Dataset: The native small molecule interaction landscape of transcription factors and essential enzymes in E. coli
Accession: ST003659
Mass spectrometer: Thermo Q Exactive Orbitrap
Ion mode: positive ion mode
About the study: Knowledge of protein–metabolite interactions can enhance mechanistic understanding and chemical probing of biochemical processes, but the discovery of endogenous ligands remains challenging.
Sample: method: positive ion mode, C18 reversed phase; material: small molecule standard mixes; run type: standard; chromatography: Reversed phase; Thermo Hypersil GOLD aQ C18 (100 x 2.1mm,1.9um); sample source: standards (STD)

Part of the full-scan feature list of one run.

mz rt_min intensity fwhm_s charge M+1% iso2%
277.142 3.65 2.2e4 12 - - -
191.155 3.65 1.9e4 8 - - -
227.164 3.65 1.8e4 18 - - -
254.190 3.67 1.1e5 19 1 24 -
207.150 3.67 9.0e4 6 - - -
455.302 3.67 5.7e4 6 - - -
171.084 3.67 5.2e4 9 - - -
268.137 3.67 4.1e4 6 - - -
219.088 3.67 3.7e4 7 - - -
259.080 3.67 2.5e4 6 - - -
411.848 3.67 2.4e4 31 - - -
387.231 3.67 2.4e4 9 - - -
159.117 3.67 2.2e4 12 - - -
439.807 3.67 2.1e4 27 - - -
289.228 3.67 1.9e4 4 - - -
296.132 3.67 1.8e4 4 - - -
340.205 3.69 9.4e4 9 - - -
387.122 3.69 9.0e4 4 - - -
272.201 3.69 8.4e4 6 - - -
193.120 3.69 6.7e4 6 - - -
367.224 3.69 5.4e4 4 - - -
212.165 3.69 4.7e4 9 - - -
156.102 3.69 4.5e4 6 - - -
359.127 3.69 4.1e4 4 - - -
322.952 3.69 2.5e4 82 - - -
305.187 3.69 2.2e4 4 - - -
182.097 3.69 1.8e4 21 - - -
285.092 3.71 1.3e5 4 - - -
159.044 3.71 5.7e4 11 - - -
251.212 3.71 5.5e4 5 - - -
286.100 3.71 5.4e4 4 - - -
235.133 3.71 4.2e4 14 - - -
214.180 3.71 3.9e4 5 - - -
425.827 3.71 3.3e4 32 - - -
471.797 3.71 2.9e4 30 - - -
295.929 3.71 2.5e4 19 - - -
190.123 3.71 2.4e4 4 - - -
343.153 3.71 2.2e4 4 - - -
485.313 3.71 2.1e4 4 - - -
464.259 3.73 1.6e5 6 1 25 -
338.196 3.73 1.6e5 5 - - -
462.206 3.73 8.5e4 7 - - -
310.202 3.73 6.6e4 4 - - -
253.143 3.73 6.4e4 13 - - -
356.236 3.73 5.8e4 6 - - -
372.178 3.73 3.2e4 5 - - -
211.097 3.73 2.9e4 15 - - -
398.224 3.73 2.7e4 4 - - -
289.191 3.73 2.2e4 5 - - -
173.078 3.75 9.0e4 50 - - -
226.952 3.75 6.6e4 15 - - -
219.102 3.75 2.5e4 6 - - -
327.181 3.75 1.9e4 17 - - -
307.191 3.75 1.8e4 20 - - -
349.093 3.76 2.3e5 4 - - -
291.988 3.76 2.2e5 6 - - -
262.971 3.76 2.1e5 5 - - -
245.028 3.76 1.9e5 4 - - -
350.233 3.76 1.5e5 7 - - -
319.983 3.76 1.4e5 4 - - -
235.096 3.76 1.4e5 9 - - -
277.128 3.76 1.3e5 16 - - -
296.946 3.76 1.3e5 6 - - -
264.966 3.76 1.2e5 4 - - -
276.985 3.76 1.1e5 7 - - -
255.967 3.76 1.1e5 7 - - -
296.991 3.76 1.0e5 6 - - -
295.025 3.76 9.8e4 6 - - -
267.030 3.76 9.5e4 4 - - -
173.063 3.76 9.3e4 7 - - -
284.212 3.76 8.7e4 6 - - -
306.975 3.76 8.7e4 4 - - -
277.983 3.76 8.6e4 6 - - -
277.023 3.76 8.5e4 4 - - -
259.118 3.76 7.7e4 13 - - -
207.051 3.76 7.4e4 6 - - -
221.066 3.76 6.7e4 7 - - -
187.024 3.76 5.6e4 7 - - -
155.052 3.76 5.2e4 4 - - -
320.294 3.76 3.9e4 7 - - -
177.091 3.76 3.7e4 22 - - -
253.107 3.76 3.2e4 9 - - -
192.979 3.76 1.9e4 21 - - -
552.265 3.78 2.1e5 6 - - -
244.997 3.78 1.4e5 4 - - -
277.014 3.78 1.2e5 4 - - -
535.239 3.78 1.2e5 6 - - -
315.019 3.78 1.1e5 5 - - -
169.086 3.78 9.8e4 68 - - -
281.045 3.78 8.4e4 4 - - -
188.032 3.78 7.2e4 7 - - -
328.211 3.78 5.2e4 7 - - -
211.169 3.78 4.3e4 8 - - -
241.216 3.78 3.6e4 22 - - -
237.221 3.78 2.8e4 16 - - -
271.153 3.78 2.8e4 9 - - -
180.101 3.80 2.2e5 5 - - -
474.146 3.80 2.0e5 4 - - -
639.186 3.80 2.0e5 4 - - -
331.115 3.80 1.2e5 6 - - -
420.320 3.80 1.2e5 49 - - -
328.238 3.80 7.2e4 11 - - -
192.138 3.80 6.5e4 5 - - -
333.167 3.80 5.6e4 7 - - -
290.925 3.80 5.4e4 26 - - -
173.132 3.80 4.9e4 6 - - -
297.242 3.80 3.6e4 8 - - -
174.961 3.80 3.5e4 10 - - -
202.873 3.80 3.1e4 7 - - -
205.086 3.80 3.1e4 15 - - -
462.242 3.81 1.8e5 5 - - -
433.143 3.81 1.7e5 4 - - -
426.226 3.81 1.6e5 4 - - -
377.206 3.81 1.6e5 5 - - -
252.159 3.81 1.5e5 5 - - -
333.217 3.81 1.1e5 6 - - -
224.164 3.81 9.4e4 4 - - -
158.117 3.81 7.2e4 5 - - -
275.211 3.81 7.1e4 5 - - -
197.117 3.81 5.6e4 6 - - -
307.152 3.81 4.9e4 6 - - -
169.122 3.81 4.8e4 28 - - -
240.122 3.81 4.8e4 4 - - -
215.089 3.81 4.6e4 8 - - -
269.174 3.81 4.0e4 9 - - -
155.107 3.81 3.6e4 169 - - -
245.100 3.81 3.3e4 18 - - -
277.180 3.81 3.1e4 23 - - -
197.081 3.81 2.7e4 24 - - -
173.961 3.83 2.0e5 13 - - -
335.108 3.83 1.6e5 5 - - -
332.215 3.83 1.4e5 8 - - -
153.127 3.83 4.6e4 21 - - -
241.143 3.83 4.3e4 10 - - -
167.070 3.83 3.7e4 59 - - -
219.138 3.83 3.6e4 9 - - -
295.153 3.83 3.4e4 20 - - -
161.060 3.83 3.3e4 26 - - -
171.063 3.83 3.2e4 59 - - -
311.147 3.83 3.1e4 9 - - -
251.201 3.83 2.9e4 20 - - -
160.990 3.83 2.7e4 43 - - -
283.153 3.85 1.9e5 6 - - -
223.096 3.85 7.9e4 6 - - -
233.117 3.85 6.3e4 10 - - -
199.181 3.85 6.1e4 77 - - -
227.201 3.85 4.6e4 31 - - -
237.112 3.85 4.2e4 7 - - -
181.050 3.85 2.8e4 19 - - -
179.071 3.85 2.3e4 23 - - -
189.127 3.85 1.9e4 8 - - -
356.279 3.86 1.9e5 5 - - -
471.796 3.86 4.3e4 18 - - -
444.285 3.88 2.0e5 6 1 37 -
281.050 3.88 7.0e4 5 - - -
307.096 3.88 6.2e4 5 - - -
312.107 3.90 2.1e5 5 - - -
167.085 3.90 2.1e5 4 - - -
171.080 3.90 2.0e5 5 1 20 -
342.062 3.90 1.8e5 5 - - -
343.061 3.90 1.7e5 4 - - -
424.083 3.90 1.7e5 5 - - -
300.052 3.90 1.6e5 5 - - -
304.112 3.90 1.6e5 5 - - -
226.122 3.90 1.5e5 5 - - -
165.070 3.90 1.5e5 5 - - -
209.096 3.90 1.4e5 6 - - -
323.057 3.90 1.4e5 5 - - -
159.080 3.90 1.3e5 5 - - -
242.117 3.90 1.2e5 6 - - -
205.074 3.90 1.1e5 4 - - -
263.039 3.90 1.1e5 4 - - -
248.070 3.90 9.2e4 5 - - -
157.101 3.90 8.8e4 5 - - -
233.067 3.90 8.7e4 5 - - -
318.128 3.90 8.4e4 5 - - -
187.064 3.90 8.4e4 6 - - -
233.096 3.90 8.2e4 4 - - -
197.096 3.90 8.2e4 4 - - -
282.110 3.90 8.0e4 4 - - -
249.042 3.90 7.8e4 4 - - -
179.060 3.90 7.5e4 5 - - -
307.600 3.90 7.4e4 5 - - -
275.175 3.90 7.2e4 8 - - -
312.163 3.90 6.3e4 6 - - -
444.231 3.90 6.2e4 5 - - -
238.703 3.90 6.1e4 4 - - -
263.057 3.90 5.6e4 4 - - -
237.127 3.90 5.1e4 5 - - -
251.091 3.90 4.8e4 10 - - -
392.185 3.90 4.4e4 10 - - -
251.163 3.90 4.4e4 10 - - -
192.174 3.90 3.0e4 7 - - -
187.112 3.90 2.4e4 10 - - -
158.072 3.91 1.9e5 5 - - -
254.186 3.91 1.9e5 5 - - -
357.217 3.91 7.8e4 6 - - -
258.112 3.91 7.1e4 8 - - -
181.076 3.91 6.3e4 5 - - -
173.096 3.91 5.8e4 7 - - -
